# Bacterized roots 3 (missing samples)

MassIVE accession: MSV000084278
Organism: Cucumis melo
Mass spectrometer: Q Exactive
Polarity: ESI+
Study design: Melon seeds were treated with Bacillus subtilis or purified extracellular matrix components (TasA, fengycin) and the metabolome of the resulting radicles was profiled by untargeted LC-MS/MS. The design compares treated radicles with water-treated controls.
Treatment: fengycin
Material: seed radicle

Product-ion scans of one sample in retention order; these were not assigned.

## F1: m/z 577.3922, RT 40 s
495.279: 241 / 493.262: 287 / 411.184: 202 / 409.169: 615 / 339.091: 289 / 325.075: 834 / 274.988: 333 / 272.971: 253 / 270.993: 252 / 268.977: 557 / 256.976: 359 / 254.998: 651 / 254.961: 999 / 240.982: 771

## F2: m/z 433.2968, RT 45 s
433.296: 611 / 299.076: 98 / 297.099: 88 / 283.083: 130 / 281.104: 182 / 267.088: 174 / 248.989: 98 / 247.010: 445 / 232.995: 247 / 229.000: 999 / 214.984: 484 / 213.005: 296 / 198.989: 123 / 197.010: 184

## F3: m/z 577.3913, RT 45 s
495.277: 202 / 493.264: 203 / 423.183: 157 / 409.170: 449 / 339.090: 269 / 325.075: 750 / 274.986: 297 / 272.972: 225 / 270.992: 179 / 268.976: 426 / 256.977: 310 / 254.997: 578 / 254.961: 999 / 240.982: 677

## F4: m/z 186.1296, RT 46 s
186.129: 80 / 181.124: 68 / 163.114: 999 / 162.991: 117 / 145.103: 194 / 121.965: 65 / 107.052: 105 / 95.015: 252 / 93.036: 428 / 84.959: 138 / 81.000: 63 / 79.021: 375 / 77.005: 78 / 75.026: 190

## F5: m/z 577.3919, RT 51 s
493.264: 218 / 423.185: 221 / 411.186: 216 / 409.168: 470 / 339.093: 345 / 325.076: 609 / 274.987: 288 / 272.973: 220 / 270.993: 245 / 268.976: 379 / 256.976: 390 / 254.998: 671 / 254.962: 999 / 240.982: 683

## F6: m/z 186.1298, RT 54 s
186.130: 73 / 181.124: 84 / 163.114: 999 / 162.991: 117 / 145.103: 226 / 121.067: 48 / 107.052: 119 / 95.015: 261 / 93.036: 445 / 84.959: 171 / 81.000: 58 / 79.021: 391 / 77.005: 85 / 75.026: 172

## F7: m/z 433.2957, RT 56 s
433.296: 652 / 299.077: 79 / 297.098: 99 / 283.083: 128 / 281.104: 200 / 267.088: 165 / 248.989: 93 / 247.011: 385 / 232.995: 227 / 229.000: 999 / 214.984: 386 / 213.005: 308 / 198.989: 104 / 197.010: 206

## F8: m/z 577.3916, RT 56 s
495.281: 291 / 493.263: 241 / 411.185: 219 / 409.169: 564 / 339.090: 279 / 325.076: 706 / 274.986: 362 / 272.972: 195 / 270.993: 224 / 268.977: 501 / 256.978: 414 / 254.997: 466 / 254.961: 999 / 240.982: 788

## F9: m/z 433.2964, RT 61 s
433.295: 533 / 299.077: 88 / 283.083: 104 / 281.103: 153 / 267.088: 149 / 248.990: 71 / 247.010: 419 / 232.995: 214 / 230.980: 74 / 229.000: 999 / 214.984: 383 / 213.005: 302 / 198.989: 113 / 197.010: 168

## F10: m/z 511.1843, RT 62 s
511.182: 350 / 493.172: 75 / 316.095: 46 / 293.079: 999 / 275.068: 550 / 249.090: 63 / 231.079: 101 / 218.048: 44 / 206.048: 27 / 182.047: 36 / 164.037: 49 / 160.027: 94 / 142.017: 118 / 124.006: 31

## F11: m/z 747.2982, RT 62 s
511.183: 845 / 493.174: 75 / 316.095: 59 / 293.079: 999 / 275.068: 498 / 249.089: 34 / 237.123: 43 / 231.080: 78 / 220.096: 26 / 218.046: 47 / 160.027: 24 / 142.017: 48 / 108.080: 24 / 91.054: 41

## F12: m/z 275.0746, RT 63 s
275.072: 999 / 257.067: 158 / 249.089: 137 / 231.080: 243 / 228.960: 99 / 218.048: 141 / 217.103: 195 / 210.950: 150 / 206.048: 98 / 182.048: 84 / 164.037: 215 / 160.027: 513 / 159.064: 396 / 142.017: 744

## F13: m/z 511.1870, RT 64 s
511.183: 382 / 493.172: 70 / 316.095: 44 / 293.079: 999 / 275.068: 552 / 249.090: 58 / 231.079: 118 / 218.048: 52 / 182.047: 28 / 164.037: 60 / 160.027: 99 / 142.017: 164 / 124.006: 37 / 91.054: 31

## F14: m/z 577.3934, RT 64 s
495.278: 203 / 493.262: 237 / 411.184: 202 / 409.169: 564 / 339.090: 356 / 325.076: 641 / 274.987: 216 / 272.972: 215 / 270.993: 259 / 268.977: 438 / 256.977: 371 / 254.998: 675 / 254.961: 999 / 240.982: 573

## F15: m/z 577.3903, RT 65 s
493.262: 216 / 411.183: 187 / 409.169: 434 / 339.091: 297 / 327.091: 152 / 325.076: 657 / 274.987: 273 / 272.971: 194 / 270.991: 149 / 268.977: 520 / 256.977: 263 / 254.998: 607 / 254.961: 999 / 240.982: 680

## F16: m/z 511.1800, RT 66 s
511.182: 328 / 493.172: 84 / 316.095: 62 / 293.079: 999 / 275.068: 512 / 249.091: 53 / 231.079: 98 / 218.048: 44 / 206.048: 26 / 182.047: 35 / 164.037: 46 / 160.027: 73 / 142.017: 133 / 124.006: 23

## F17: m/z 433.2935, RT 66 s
433.295: 567 / 299.077: 100 / 297.098: 114 / 283.083: 122 / 281.104: 153 / 267.089: 132 / 248.990: 92 / 247.011: 435 / 232.995: 207 / 229.000: 999 / 214.984: 430 / 213.005: 319 / 198.990: 68 / 197.011: 190

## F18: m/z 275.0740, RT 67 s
275.073: 999 / 257.066: 159 / 231.079: 216 / 228.960: 100 / 218.047: 125 / 210.949: 161 / 206.048: 81 / 182.047: 108 / 168.005: 126 / 164.037: 125 / 160.027: 527 / 159.064: 587 / 142.017: 528 / 124.006: 162

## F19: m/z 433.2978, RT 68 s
433.295: 600 / 299.078: 92 / 297.099: 106 / 283.081: 126 / 281.104: 188 / 267.088: 160 / 248.989: 93 / 247.010: 410 / 232.995: 234 / 229.000: 999 / 214.984: 433 / 213.005: 300 / 198.989: 102 / 197.010: 224

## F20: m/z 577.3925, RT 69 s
493.261: 180 / 411.185: 244 / 409.169: 547 / 339.090: 352 / 325.075: 619 / 274.987: 310 / 272.972: 244 / 270.992: 287 / 268.976: 474 / 258.992: 228 / 256.977: 450 / 254.997: 637 / 254.961: 999 / 240.982: 610

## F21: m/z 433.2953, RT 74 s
433.294: 590 / 297.098: 86 / 283.082: 113 / 281.103: 167 / 267.088: 165 / 248.990: 98 / 247.010: 414 / 232.995: 240 / 230.980: 101 / 229.000: 999 / 214.984: 427 / 213.005: 351 / 198.990: 125 / 197.011: 159

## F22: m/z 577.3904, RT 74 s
495.278: 190 / 493.261: 275 / 423.185: 203 / 409.169: 450 / 339.092: 332 / 325.075: 608 / 274.988: 268 / 272.972: 270 / 270.993: 181 / 268.976: 354 / 256.976: 441 / 254.997: 505 / 254.961: 999 / 240.982: 639

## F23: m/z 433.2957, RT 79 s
433.295: 647 / 297.097: 96 / 283.083: 138 / 281.103: 195 / 267.088: 153 / 248.990: 99 / 247.011: 346 / 232.995: 216 / 230.979: 106 / 229.000: 999 / 214.984: 390 / 213.005: 312 / 198.989: 99 / 197.010: 197

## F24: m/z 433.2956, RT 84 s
433.295: 599 / 297.098: 107 / 283.082: 131 / 281.104: 162 / 267.089: 191 / 248.990: 80 / 247.010: 385 / 232.995: 209 / 230.980: 92 / 229.000: 999 / 214.985: 422 / 213.005: 297 / 198.990: 134 / 197.010: 164

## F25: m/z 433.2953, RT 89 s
433.295: 603 / 299.078: 111 / 297.099: 121 / 283.082: 135 / 281.102: 216 / 267.088: 173 / 248.990: 95 / 247.011: 447 / 232.995: 185 / 229.000: 999 / 214.984: 484 / 213.005: 317 / 198.989: 114 / 197.010: 194

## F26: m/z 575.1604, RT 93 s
441.104: 205 / 383.062: 999 / 295.032: 680 / 277.021: 483 / 267.036: 70 / 249.026: 108 / 237.027: 243 / 219.016: 315 / 208.995: 459 / 193.001: 263 / 190.985: 116 / 174.990: 65 / 150.990: 125 / 107.048: 582

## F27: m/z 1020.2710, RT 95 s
396.033: 603 / 378.022: 332 / 350.026: 271 / 337.019: 160 / 323.975: 246 / 307.980: 367 / 291.985: 482 / 289.970: 999 / 276.999: 454 / 275.991: 640 / 233.980: 629 / 220.988: 258 / 215.971: 169 / 107.048: 978

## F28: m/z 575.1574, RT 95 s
441.104: 221 / 383.062: 999 / 295.032: 659 / 277.021: 444 / 267.038: 62 / 249.025: 68 / 237.026: 210 / 219.016: 276 / 208.996: 435 / 193.001: 251 / 190.985: 93 / 150.990: 121 / 132.980: 61 / 107.048: 519

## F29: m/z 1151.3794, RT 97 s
587.191: 951 / 481.151: 21 / 319.098: 999 / 203.051: 342 / 157.047: 30 / 107.048: 326

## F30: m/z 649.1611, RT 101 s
497.113: 64 / 483.117: 176 / 441.105: 140 / 353.073: 626 / 335.061: 326 / 278.806: 59 / 275.042: 418 / 233.032: 318 / 219.016: 406 / 177.006: 467 / 158.995: 999 / 116.986: 111 / 107.048: 460 / 98.975: 240

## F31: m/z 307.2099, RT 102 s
307.210: 272 / 239.111: 403 / 223.117: 119 / 221.102: 56 / 208.996: 24 / 194.029: 27 / 171.013: 999 / 161.058: 23 / 155.018: 185 / 153.002: 112 / 130.049: 36 / 84.044: 71

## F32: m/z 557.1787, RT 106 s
557.180: 633 / 451.139: 35 / 441.136: 24 / 425.138: 20 / 363.139: 26 / 317.082: 82 / 289.087: 999 / 176.077: 21 / 173.041: 232 / 157.046: 144 / 137.058: 25 / 107.048: 580

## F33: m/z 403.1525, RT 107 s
403.154: 999 / 361.138: 28 / 357.142: 229 / 333.076: 67 / 316.115: 34 / 315.132: 171 / 311.137: 62 / 298.106: 63 / 271.113: 29 / 270.110: 57 / 269.127: 284 / 254.115: 40 / 252.101: 36 / 119.072: 58

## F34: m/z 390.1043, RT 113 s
295.032: 200 / 289.057: 271 / 277.021: 149 / 265.056: 102 / 247.047: 260 / 237.026: 91 / 219.016: 279 / 193.000: 229 / 177.006: 658 / 158.995: 849 / 134.996: 125 / 116.985: 360 / 107.048: 999 / 98.975: 523

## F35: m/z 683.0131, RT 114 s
528.011: 99 / 525.995: 55 / 463.039: 528 / 462.032: 999 / 461.042: 100 / 460.034: 101 / 445.944: 41 / 440.953: 80 / 422.939: 161 / 405.171: 140 / 376.989: 87 / 358.980: 100 / 296.050: 43 / 294.053: 59

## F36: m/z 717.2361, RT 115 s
439.155: 999 / 377.156: 29 / 333.114: 86 / 309.093: 121 / 301.071: 88 / 185.041: 142 / 171.062: 709 / 129.030: 49 / 107.048: 611

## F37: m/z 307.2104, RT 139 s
307.211: 282 / 289.199: 27 / 262.128: 21 / 239.112: 362 / 223.117: 90 / 221.102: 49 / 194.029: 28 / 171.013: 999 / 155.018: 150 / 153.002: 100 / 137.007: 20 / 130.049: 47 / 84.044: 75

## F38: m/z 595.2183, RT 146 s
595.211: 999 / 547.008: 17 / 433.112: 31 / 415.099: 32 / 398.126: 16 / 397.092: 31 / 379.082: 26 / 367.079: 53 / 349.067: 18 / 337.069: 57 / 323.087: 16 / 313.068: 132 / 283.059: 94 / 175.035: 168

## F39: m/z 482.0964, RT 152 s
422.077: 76 / 399.059: 999 / 381.048: 271 / 373.079: 115 / 355.070: 302 / 349.079: 110 / 345.048: 44 / 337.058: 25 / 331.069: 53

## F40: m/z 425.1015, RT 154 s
425.101: 999 / 404.128: 31 / 381.114: 151 / 363.104: 794 / 319.096: 38 / 309.091: 41 / 299.093: 25 / 281.063: 30 / 246.210: 25 / 196.081: 28 / 185.040: 58 / 157.046: 289 / 143.184: 24 / 107.048: 407

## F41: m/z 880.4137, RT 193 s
880.413: 999 / 836.422: 230 / 812.379: 60 / 768.387: 760 / 742.371: 59 / 683.336: 833 / 639.953: 29 / 543.253: 78 / 529.239: 34 / 351.139: 359 / 267.019: 30 / 176.079: 46 / 152.031: 94 / 95.060: 34

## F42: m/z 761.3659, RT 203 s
761.372: 999 / 743.390: 82 / 701.347: 768 / 699.396: 69 / 683.338: 206 / 631.299: 65 / 355.182: 64 / 351.140: 160 / 329.287: 46 / 195.075: 50

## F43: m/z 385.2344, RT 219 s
385.240: 999 / 367.224: 623 / 343.224: 286 / 325.214: 686 / 307.204: 330 / 249.163: 300 / 223.147: 241 / 189.126: 350 / 171.115: 250 / 147.116: 460 / 145.100: 285 / 137.095: 216 / 135.079: 243 / 107.085: 199

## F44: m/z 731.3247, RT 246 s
731.325: 999 / 703.332: 812 / 685.322: 288 / 559.290: 110 / 541.280: 953 / 523.268: 462 / 505.256: 76 / 441.193: 121 / 385.116: 129 / 367.104: 86 / 241.072: 174 / 239.058: 84 / 237.026: 288 / 219.017: 268

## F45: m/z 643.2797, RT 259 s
638.297: 101 / 624.282: 100 / 615.281: 596 / 601.262: 346 / 597.269: 999 / 583.255: 423 / 555.257: 80 / 537.249: 89 / 519.228: 126 / 431.173: 145 / 283.083: 149 / 241.073: 145 / 215.058: 141 / 213.042: 301

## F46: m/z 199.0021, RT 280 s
199.003: 539 / 181.122: 21 / 176.012: 109 / 171.992: 60 / 158.153: 38 / 158.002: 138 / 149.058: 38 / 148.976: 999 / 130.965: 36 / 125.002: 280 / 106.991: 115 / 97.007: 46

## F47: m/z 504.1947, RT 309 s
463.168: 560 / 458.164: 281 / 440.152: 999 / 435.146: 133 / 422.142: 89 / 417.138: 111 / 397.110: 87 / 383.095: 213 / 363.079: 149 / 268.992: 83 / 262.991: 431 / 254.975: 90 / 183.025: 168 / 180.913: 109

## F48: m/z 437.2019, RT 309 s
175.147: 347 / 123.948: 265 / 109.101: 999 / 98.984: 344 / 95.085: 779 / 87.081: 271 / 81.070: 354

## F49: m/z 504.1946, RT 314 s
463.169: 205 / 458.163: 328 / 445.231: 35 / 440.153: 999 / 435.147: 243 / 422.141: 106 / 417.136: 188 / 397.111: 283 / 395.094: 34 / 383.095: 271 / 381.078: 34 / 379.100: 57 / 254.975: 63 / 104.106: 61

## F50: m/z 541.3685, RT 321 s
541.370: 999 / 523.408: 167 / 450.242: 29 / 436.681: 25 / 379.310: 40 / 371.019: 25 / 301.820: 26 / 202.783: 23 / 187.008: 23 / 178.057: 64 / 177.054: 138 / 145.028: 35

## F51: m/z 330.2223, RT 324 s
307.210: 229 / 289.199: 21 / 262.127: 27 / 239.111: 342 / 226.251: 30 / 223.117: 105 / 221.101: 50 / 194.029: 53 / 171.013: 999 / 155.018: 192 / 153.002: 134 / 137.007: 21

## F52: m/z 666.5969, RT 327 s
643.584: 173 / 407.297: 28 / 391.303: 181 / 194.029: 55 / 178.034: 20 / 171.013: 999 / 156.998: 20 / 155.018: 213 / 153.002: 104 / 137.007: 20

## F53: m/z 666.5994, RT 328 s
643.583: 169 / 407.299: 38 / 391.303: 192 / 194.029: 66 / 171.013: 999 / 155.018: 213 / 153.002: 110

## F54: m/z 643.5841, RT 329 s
643.588: 200 / 624.072: 26 / 486.183: 31 / 407.297: 29 / 391.304: 190 / 249.110: 24 / 229.000: 29 / 194.029: 52 / 171.013: 999 / 155.018: 203 / 153.003: 103 / 146.191: 25 / 137.008: 26 / 89.059: 26

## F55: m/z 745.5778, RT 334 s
663.466: 150 / 604.533: 143 / 493.261: 181 / 409.169: 337 / 339.092: 294 / 325.075: 536 / 274.987: 277 / 272.972: 255 / 270.993: 303 / 268.977: 500 / 256.977: 348 / 254.998: 664 / 254.961: 999 / 240.982: 711

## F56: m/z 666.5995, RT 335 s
643.584: 180 / 407.298: 40 / 391.303: 211 / 194.029: 67 / 171.013: 999 / 155.018: 198 / 153.002: 101

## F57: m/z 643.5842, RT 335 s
643.591: 396 / 407.297: 60 / 391.305: 211 / 309.153: 53 / 308.153: 66 / 194.030: 65 / 171.013: 999 / 155.018: 253 / 153.003: 155 / 151.152: 44 / 132.102: 46 / 111.117: 41 / 91.864: 56 / 89.059: 68

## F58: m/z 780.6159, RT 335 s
601.483: 999 / 433.296: 366 / 325.076: 77 / 281.105: 112 / 267.088: 116 / 254.997: 113 / 254.961: 137 / 247.011: 216 / 240.982: 91 / 232.995: 144 / 229.000: 734 / 214.984: 240 / 213.005: 202 / 197.011: 128

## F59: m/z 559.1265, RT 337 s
559.129: 999 / 491.211: 84 / 342.144: 32 / 253.120: 39 / 240.248: 31 / 123.116: 41 / 109.885: 28 / 97.905: 29 / 80.026: 35

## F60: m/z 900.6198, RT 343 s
579.371: 145 / 509.295: 80 / 433.296: 999 / 409.168: 92 / 325.076: 134 / 283.083: 75 / 281.104: 126 / 267.089: 110 / 254.961: 131 / 247.011: 112 / 229.000: 453 / 214.985: 139 / 213.005: 99 / 147.119: 154
